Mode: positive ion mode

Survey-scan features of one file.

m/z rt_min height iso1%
111.986 10.82 1.4e1 -
113.013 10.82 1.2e1 -
169.978 10.82 1.5e1 -
141.959 10.83 3.9e1 -
143.960 10.83 2.0e1 -
128.952 10.84 3.8e1 -
520.266 10.85 4.9e1 48
112.958 10.86 1.2e1 -
186.960 10.87 3.5e1 -
143.965 10.88 2.2e1 -
145.954 10.89 1.2e1 -
115.963 10.92 1.8e1 -
141.965 10.93 4.4e1 -
117.961 10.93 1.0e1 -
113.011 10.93 1.0e1 -
110.018 10.95 3.3e1 -
111.986 10.95 1.7e1 -
169.983 10.96 1.0e1 -
348.141 10.97 2.2e1 -
165.987 10.97 1.5e1 -
349.139 10.97 9.1e0 -
139.986 10.98 3.3e1 -
184.990 10.98 2.5e1 -
578.277 10.99 1.4e1 -
241.884 11.00 1.4e1 -
115.966 11.01 2.9e1 -
577.274 11.02 4.2e1 -
143.960 11.04 2.2e1 -
113.016 11.04 1.6e1 -
158.003 11.04 1.0e1 -
112.518 11.05 1.4e1 -
141.959 11.06 3.3e1 -
110.018 11.07 3.5e1 -
142.968 11.07 9.7e0 -
145.957 11.08 1.4e1 -
156.994 11.08 1.0e1 -
701.374 11.10 2.1e1 -
130.969 11.11 2.9e1 -
506.264 11.15 2.5e1 -
112.516 11.15 1.5e1 -
559.169 11.15 2.9e1 -
559.179 11.16 3.2e1 31
469.229 11.17 5.4e1 -
128.952 11.17 3.6e1 -
558.166 11.17 3.1e1 -
467.120 11.17 1.7e1 -
471.133 11.17 1.2e1 -
461.195 11.18 1.4e1 -
561.165 11.19 2.1e1 -
140.992 11.19 1.4e1 -
241.879 11.19 1.3e1 -
115.964 11.20 2.7e1 -
139.989 11.20 4.0e1 -
159.961 11.20 1.0e1 -
154.987 11.21 1.6e1 -
241.884 11.21 1.5e1 -
111.982 11.21 1.2e1 -
100.508 11.22 2.8e1 -
141.959 11.23 3.7e1 -
500.264 11.23 1.7e1 -
101.071 11.23 9.1e0 -
182.976 11.24 2.1e1 -
186.964 11.25 3.3e1 -
140.996 11.26 1.6e1 -
240.098 11.26 1.4e1 -
542.313 11.28 5.2e1 26
622.260 11.28 1.3e1 -
452.243 11.30 4.8e1 23
601.266 11.32 4.5e1 -
637.207 11.32 2.8e1 -
633.199 11.33 5.3e1 40
561.266 11.33 3.2e1 -
535.208 11.33 1.4e1 -
562.285 11.33 1.2e1 -
633.209 11.34 4.6e1 -
113.014 11.34 1.8e1 -
128.951 11.35 2.5e1 -
568.230 11.35 1.3e1 -
524.264 11.36 9.2e0 -
538.314 11.36 2.7e1 -
169.980 11.36 1.3e1 -
497.313 11.37 4.4e1 -
354.276 11.37 3.9e1 -
154.992 11.37 1.6e1 -
498.303 11.37 1.0e1 -
141.961 11.38 4.6e1 -
115.966 11.38 2.6e1 -
145.936 11.38 1.3e1 -
128.954 11.41 2.9e1 -
701.352 11.41 1.6e1 -
241.881 11.42 1.2e1 -
470.236 11.44 2.0e1 -
130.969 11.45 1.9e1 -
111.979 11.46 1.2e1 -
281.080 11.47 1.7e1 -
241.890 11.47 1.3e1 -
110.018 11.47 3.2e1 -
467.116 11.48 2.4e1 -
403.156 11.48 1.5e1 -
293.210 11.48 1.1e1 -
